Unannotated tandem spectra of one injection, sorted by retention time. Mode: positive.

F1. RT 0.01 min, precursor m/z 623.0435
strong (>30%): 540.0064 477.9894 558.0185
medium (5-30%): 475.9952 393.9714 455.9887 541.0099 415.9742 413.9774 331.9546 457.9824 289.9456 351.9598
weak (<5%): 478.9872

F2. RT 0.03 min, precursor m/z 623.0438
strong (>30%): 540.0063 477.9901 558.0184
medium (5-30%): 475.9937 393.9724 455.9898 415.9739 541.0085 413.9784 331.9542 351.9606 457.9847
weak (<5%): 290.9289 289.9440 559.0187

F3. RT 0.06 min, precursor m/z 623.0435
strong (>30%): 540.0065 477.9905 558.0182
medium (5-30%): 475.9946 393.9717 455.9879 541.0106 415.9738 413.9767 331.9552 351.9604 289.9437
weak (<5%): 457.9864 125.9913

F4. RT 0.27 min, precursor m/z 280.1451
strong (>30%): 84.0820 112.0762 142.0866 262.1305 101.0609 97.0289
medium (5-30%): 244.1187 196.0979 100.0754 130.0873 216.1230 98.0607 124.0765 126.0909 150.0923 112.0412 144.0672 110.0614

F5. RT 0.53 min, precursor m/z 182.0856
strong (>30%): 91.0551
medium (5-30%): 95.0501 107.0500 119.0499 77.0400 65.0394 123.0457 92.0581 105.0452
weak (<5%): 117.0583 136.0775 118.0656 94.0421 56.9442 123.0925

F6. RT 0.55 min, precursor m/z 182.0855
strong (>30%): 91.0550 107.0504
medium (5-30%): 95.0499 119.0499 77.0392 136.0761 105.0455 123.0447 92.0589
weak (<5%): 65.0390 117.0585 120.0541 118.0651 94.0421 108.0539 103.0548 96.0534

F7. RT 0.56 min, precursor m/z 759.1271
strong (>30%): 622.0289 121.0653
medium (5-30%): 138.0922 623.0311
weak (<5%): 122.0694 695.9658 140.0684 624.0292

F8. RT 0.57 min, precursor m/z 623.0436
strong (>30%): 540.0061 477.9904 558.0174
medium (5-30%): 475.9951 455.9883 393.9709 415.9723 541.0104 413.9790 331.9548 457.9851 351.9622 559.0207 289.9459
weak (<5%): 353.9557 395.9656

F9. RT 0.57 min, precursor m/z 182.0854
strong (>30%): 91.0549 95.0502 107.0502
medium (5-30%): 119.0499 123.0455 136.0756 92.0579 118.0662 77.0396
weak (<5%): 108.0545 72.9384 105.0453

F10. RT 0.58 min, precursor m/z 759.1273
strong (>30%): 622.0283
medium (5-30%): 121.0654 138.0921 623.0334
weak (<5%): 624.0345 122.0696 139.0959 540.0098

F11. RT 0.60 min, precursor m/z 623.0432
strong (>30%): 540.0059 477.9899 558.0179
medium (5-30%): 475.9947 393.9715 455.9866 541.0083 413.9773 415.9727 331.9533 457.9831 351.9597 353.9564 289.9453

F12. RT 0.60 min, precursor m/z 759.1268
strong (>30%): 622.0290
medium (5-30%): 121.0658 138.0922 623.0325
weak (<5%): 140.0683 624.0353 695.9782 139.0951

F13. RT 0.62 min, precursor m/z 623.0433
strong (>30%): 540.0059 477.9904 558.0174
medium (5-30%): 475.9938 393.9724 455.9889 541.0075 415.9753 413.9790 331.9546 351.9610 457.9811 559.0184
weak (<5%): 289.9443 478.9886

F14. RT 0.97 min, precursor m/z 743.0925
strong (>30%): 644.0106
medium (5-30%): 122.0585 645.0204 705.9867

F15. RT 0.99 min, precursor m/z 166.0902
strong (>30%): 103.0551 120.0815
medium (5-30%): 77.0392 91.0552 79.0549 95.0489 105.0458 104.0575 93.0710 102.0475 121.0857
weak (<5%): 84.9599 92.0580 118.0642 119.0708

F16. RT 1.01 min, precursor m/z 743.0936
strong (>30%): 644.0104
medium (5-30%): 122.0585 645.0096
weak (<5%): 705.9786

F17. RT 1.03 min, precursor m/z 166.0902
strong (>30%): 103.0548 120.0814
medium (5-30%): 77.0392 91.0552 95.0500 105.0453 104.0585 79.0542
weak (<5%): 102.0478 93.0709 118.0664 84.9601 81.0339 78.0421 119.0737 121.0858

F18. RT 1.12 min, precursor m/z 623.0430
strong (>30%): 540.0060 477.9889 558.0177
medium (5-30%): 475.9950 393.9716 455.9883 415.9735 541.0100 413.9795 331.9545 559.0197 351.9626 457.9873
weak (<5%): 478.9863

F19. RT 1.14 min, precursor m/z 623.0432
strong (>30%): 540.0064 477.9896 558.0179
medium (5-30%): 475.9948 455.9878 393.9687 413.9774 541.0110 415.9732 331.9545 351.9622 353.9581 395.9684
weak (<5%): 269.9366 289.9442 373.9655 478.9889

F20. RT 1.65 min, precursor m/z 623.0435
strong (>30%): 540.0058 477.9891 558.0179
medium (5-30%): 455.9870 475.9939 393.9717 541.0082 415.9722 413.9794 331.9540 351.9600 457.9808
weak (<5%): 353.9576 478.9877

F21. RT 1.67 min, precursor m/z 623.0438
strong (>30%): 540.0060 477.9902 558.0175
medium (5-30%): 455.9872 475.9914 393.9714 541.0087 415.9711 413.9788 351.9620 289.9445 331.9557 457.9820

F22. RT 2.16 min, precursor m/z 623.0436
strong (>30%): 540.0060 477.9909 558.0173
medium (5-30%): 475.9964 393.9720 455.9880 415.9727 413.9770 541.0066 331.9545 351.9603 289.9420 457.9835 478.9885

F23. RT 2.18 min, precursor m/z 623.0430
strong (>30%): 540.0059 477.9898
medium (5-30%): 558.0176 393.9715 475.9934 455.9868 415.9726 413.9780 541.0109 331.9551 351.9623 457.9856
weak (<5%): 395.9689 478.9896

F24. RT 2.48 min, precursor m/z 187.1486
strong (>30%): 86.0972
medium (5-30%): 69.0704 128.1115 87.1009 84.9602
weak (<5%): 60.0428 132.9306

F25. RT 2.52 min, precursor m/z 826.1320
strong (>30%): 622.0301 188.0716
medium (5-30%): 205.0984 623.0317 644.0039
weak (<5%): 650.1794 630.5995 629.5397

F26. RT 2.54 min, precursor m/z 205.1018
strong (>30%): 118.0658 115.0553 143.0735 117.0582 91.0552
medium (5-30%): 130.0659 146.0606 142.0659 132.0807 144.0812 119.0685 170.0609 116.0571
weak (<5%): 131.0731 89.0401 155.0616 105.0702 128.0507

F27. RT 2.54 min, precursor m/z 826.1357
strong (>30%): 622.0265
medium (5-30%): 188.0712 205.0970 623.0342 189.0733 644.0109
weak (<5%): 138.0595 206.0988 785.2538 264.1180

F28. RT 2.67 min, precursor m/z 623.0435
strong (>30%): 540.0065 477.9899 558.0164
medium (5-30%): 475.9954 393.9733 541.0082 455.9871 413.9789 415.9753 331.9548 478.9915
weak (<5%): 395.9673 559.0204 457.9843 289.9429

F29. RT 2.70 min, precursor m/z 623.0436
strong (>30%): 540.0062 477.9906 558.0164
medium (5-30%): 393.9723 475.9942 541.0099 455.9889 413.9770 415.9743 331.9559 457.9847 289.9423
weak (<5%): 559.0215

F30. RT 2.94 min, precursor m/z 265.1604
strong (>30%): 145.0294 117.0347 177.0546 120.0813 149.0610
medium (5-30%): 89.0401 103.0546 134.0371 70.0667 106.0412 118.0361 116.0719 121.0855 146.0328 178.0588 91.0541 150.0601 130.0484

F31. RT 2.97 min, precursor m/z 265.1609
strong (>30%): 145.0292 120.0811 117.0335 177.0552
medium (5-30%): 149.0612 134.0395 91.0565 89.0390 70.0650 130.0502 178.0564 146.0333 84.0454 150.0616
weak (<5%): 118.0396 147.0875 90.0511 129.0533

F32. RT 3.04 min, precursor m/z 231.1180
strong (>30%): 143.0740 158.0964
medium (5-30%): 168.0817 130.0656 156.0812 144.0797 157.0896 167.0746 154.0658 118.0656 142.0679 129.0700 128.0616 146.0621 128.0493 155.0699 115.0561
weak (<5%): 117.0598

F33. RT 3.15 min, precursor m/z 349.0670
strong (>30%): 289.0411 256.0583 169.0202
medium (5-30%): 165.0549 257.0674 290.0401 168.0136 331.0471 137.0458 247.9329 164.0488 247.0417 120.0808 274.0219 163.0390 210.9253 261.0385 291.0303

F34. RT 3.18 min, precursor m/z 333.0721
strong (>30%): 153.0237 273.0467 240.0648 161.0455
medium (5-30%): 258.0188 241.0695 154.0237 274.0517 217.0526 212.0704 253.0750 155.0214 315.0506 316.0536 239.0651 152.0272 184.0761 275.0414

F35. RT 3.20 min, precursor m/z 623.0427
strong (>30%): 540.0069 477.9907 558.0159
medium (5-30%): 475.9940 455.9880 393.9698 541.0093 415.9726 331.9547 413.9792 457.9851 351.9589 289.9445 478.9910
weak (<5%): 373.9662

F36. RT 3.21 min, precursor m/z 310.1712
strong (>30%): 251.0924 175.0401 207.0653
medium (5-30%): 147.0449 119.0503 164.0475 252.0979 176.0447 208.0710 91.0554
weak (<5%): 180.0754 236.0700 148.0515 120.0516 117.0688 179.0701 235.0607 135.0417

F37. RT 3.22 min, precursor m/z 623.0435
strong (>30%): 540.0059 477.9892 558.0159
medium (5-30%): 393.9704 475.9963 455.9904 415.9747 413.9774 541.0070 331.9540 457.9872 351.9597 289.9453
weak (<5%): 395.9696

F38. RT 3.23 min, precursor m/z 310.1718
strong (>30%): 251.0920 175.0402 207.0667 147.0451
medium (5-30%): 119.0502 252.0980 176.0424 236.0651 157.0399 164.0480 120.0540 179.0739 208.0722
weak (<5%): 253.0988 91.0548 235.0586 163.0391 148.0494

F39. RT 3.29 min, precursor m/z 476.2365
strong (>30%): 221.0820
medium (5-30%): 177.0568 222.0849 145.0301
weak (<5%): 70.0661 178.0584 206.0575 216.9278

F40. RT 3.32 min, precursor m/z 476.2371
strong (>30%): 221.0815
medium (5-30%): 222.0849 177.0551
weak (<5%): 145.0307 146.0305 417.1525 355.0405 137.0632 238.1230 237.0802 221.0520 299.1836 473.2208 110.0603 372.0688

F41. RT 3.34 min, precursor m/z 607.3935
strong (>30%): 213.1246 296.1989 197.1292
medium (5-30%): 169.1348 395.2664 297.2004 214.1298 198.1314 607.3865 116.0680 396.2690 312.1895 268.2017 367.2577 167.1207
weak (<5%): 205.0824 171.1509 492.3156

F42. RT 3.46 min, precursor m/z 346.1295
strong (>30%): 182.0649 165.0664 120.0815 136.0759 150.0927
medium (5-30%): 151.0998 150.0429 166.0327 313.1427 93.0701 137.0803 298.1216 197.0396 168.1023 91.0551 196.0291 326.9219 183.0666

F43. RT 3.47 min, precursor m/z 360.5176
strong (>30%): 149.0714 212.0386 327.1212
medium (5-30%): 213.0419 181.0726 201.1248 150.0543 328.1237 320.9059 161.0702 198.0767 326.1088 342.0632 200.1420 213.0900 177.0656 141.1036 312.1028

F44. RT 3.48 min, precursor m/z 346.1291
strong (>30%): 182.0642 136.0767 165.0664 120.0819 150.0923
medium (5-30%): 151.0984 150.0431 183.0670 298.1164 168.1017 121.0878 197.0405 196.0313 181.0088 93.0709 313.1462 166.0303 184.0605

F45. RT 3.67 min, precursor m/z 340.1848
strong (>30%): 84.0827 251.0637 207.0619 269.0346 120.9794

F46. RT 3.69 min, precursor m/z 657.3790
strong (>30%): 622.0311 602.0125 549.1821

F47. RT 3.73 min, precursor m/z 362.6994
strong (>30%): 362.6944 291.1659 360.1933 251.0760 338.9205 173.1288 302.0264 287.0516 320.8979 359.6833
medium (5-30%): 294.9048 361.1382

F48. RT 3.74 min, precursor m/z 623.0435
strong (>30%): 540.0063 477.9891 558.0172
medium (5-30%): 475.9953 455.9892 393.9710 415.9716 541.0079 413.9792 331.9559 351.9591
weak (<5%): 353.9579 289.9459 457.9793

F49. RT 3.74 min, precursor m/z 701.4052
strong (>30%): 644.0133
medium (5-30%): 622.0300 602.0131 480.1314 359.0446

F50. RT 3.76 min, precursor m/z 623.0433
strong (>30%): 540.0061 477.9894
medium (5-30%): 558.0171 393.9708 475.9956 455.9864 541.0096 415.9729 413.9785 331.9542 351.9609 478.9902 457.9863
weak (<5%): 395.9649 289.9467 559.0224

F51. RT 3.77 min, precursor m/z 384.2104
strong (>30%): 381.7007 89.0611 250.9431 382.2078 325.2091

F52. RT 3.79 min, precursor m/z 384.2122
strong (>30%): 313.2062 381.6956 382.1852 295.1975 333.0248 312.9149 240.1476 290.9846 308.6835

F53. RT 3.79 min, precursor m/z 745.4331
strong (>30%): 622.0287 515.1858 644.0134 425.9825 134.0952 742.4531

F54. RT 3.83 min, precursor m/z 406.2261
strong (>30%): 403.7062 331.1822 404.2125 280.1400 301.1204 315.0831 403.2068 165.0185

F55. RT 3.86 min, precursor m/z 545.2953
strong (>30%): 89.0609 261.1331 542.7829 497.3006 484.8313 543.2888

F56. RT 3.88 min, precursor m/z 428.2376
strong (>30%): 426.2198 315.1026 86.0989 89.0590
medium (5-30%): 116.0742 250.0851

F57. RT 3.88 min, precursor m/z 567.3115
strong (>30%): 339.1651 452.2499 133.0920 564.2987
medium (5-30%): 155.0697 195.1279 211.1100 231.1781 217.1194 95.0521 464.3269 141.0462 196.1196 220.9485 487.8757

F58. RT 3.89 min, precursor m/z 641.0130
strong (>30%): 602.0207
medium (5-30%): 355.1270 424.8246

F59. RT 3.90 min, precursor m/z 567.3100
strong (>30%): 339.1677 564.2989 195.1194 244.1214 550.2245 428.1174 565.1569 164.0730 175.1018 472.9177 101.0722

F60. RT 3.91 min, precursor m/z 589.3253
strong (>30%): 586.3116 433.1241 301.1580 293.1996 272.1737 490.9368 533.2022 551.7428

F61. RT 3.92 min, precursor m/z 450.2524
strong (>30%): 448.2358 447.2269 133.0853 447.6996 146.1220 221.1302

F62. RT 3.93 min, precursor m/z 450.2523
strong (>30%): 221.1314 447.7397 447.2464 151.0417 363.4089 448.2295

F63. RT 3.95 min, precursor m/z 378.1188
strong (>30%): 280.1084 281.1168 296.1408
medium (5-30%): 138.0919 282.1219 266.0966 265.0840 149.0745 148.0788 187.1144 360.0974 195.0223 167.0267 152.0712 276.8862 266.0327 136.0780 312.9123

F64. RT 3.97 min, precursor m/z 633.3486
strong (>30%): 630.3315 630.8311 622.0311 133.0892 631.3257 177.1129 243.1225 623.0362 631.2577 547.0115 538.8872 464.7211 219.1233 584.4778 547.1951

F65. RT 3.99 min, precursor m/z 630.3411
strong (>30%): 390.1799 608.3908 504.6104 622.0223 282.1464 485.1130

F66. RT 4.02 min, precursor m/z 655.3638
strong (>30%): 652.3414 652.8379 622.0234 133.0867
medium (5-30%): 653.3455 341.1087 349.1826 483.2729 623.0212 544.2046 89.0624 184.0606 250.1516

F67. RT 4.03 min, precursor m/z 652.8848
strong (>30%): 133.0870 644.3718 622.0305 89.0592 177.1149
medium (5-30%): 393.2087 328.1860 422.2505 287.1472 637.2178

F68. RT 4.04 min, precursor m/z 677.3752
strong (>30%): 674.3634 674.8564 133.0895 675.3500 551.2439
medium (5-30%): 89.0597 155.0704 628.0758 177.1171 410.3217

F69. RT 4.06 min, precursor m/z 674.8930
strong (>30%): 526.1198 459.2878 332.1896 530.8205

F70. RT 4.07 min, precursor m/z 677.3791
strong (>30%): 133.0862 674.3547 674.8631
medium (5-30%): 177.1131 675.3506 622.0445 189.1283 613.3400 575.0273 327.2115 653.0854 349.1885 357.2090 89.0602 585.7612 565.4917 613.1276 539.5962

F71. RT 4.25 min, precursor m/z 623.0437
strong (>30%): 540.0056 477.9893
medium (5-30%): 558.0177 475.9925 393.9717 455.9894 415.9741 541.0094 331.9553 413.9782 351.9606 478.9885 373.9687
weak (<5%): 457.9845 289.9440 287.9487 290.9258

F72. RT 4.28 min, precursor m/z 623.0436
strong (>30%): 540.0068 477.9898 558.0175
medium (5-30%): 393.9714 455.9870 475.9956 415.9744 541.0111 331.9554 413.9783 457.9872 351.9586 289.9431
weak (<5%): 353.9547

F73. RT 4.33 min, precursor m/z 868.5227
strong (>30%): 92.0599 778.3359 607.9247 533.2441

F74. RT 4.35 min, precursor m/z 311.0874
strong (>30%): 156.0777 108.0454 92.0504 156.0117
medium (5-30%): 154.0625 218.0222 245.1057 173.0586 157.0809 141.0540 127.0525 109.0497 65.0393 124.0508 311.0832 93.0559
weak (<5%): 157.0494 125.0582

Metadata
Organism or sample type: Homo sapiens
Acquired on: maXis
Preparation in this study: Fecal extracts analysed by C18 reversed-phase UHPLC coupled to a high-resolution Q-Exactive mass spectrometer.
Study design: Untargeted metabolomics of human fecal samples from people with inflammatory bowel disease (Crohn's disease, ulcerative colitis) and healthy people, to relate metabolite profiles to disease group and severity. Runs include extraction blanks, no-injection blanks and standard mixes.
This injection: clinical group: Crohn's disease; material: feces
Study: IBD Severity Part 2 Human Samples
Accession: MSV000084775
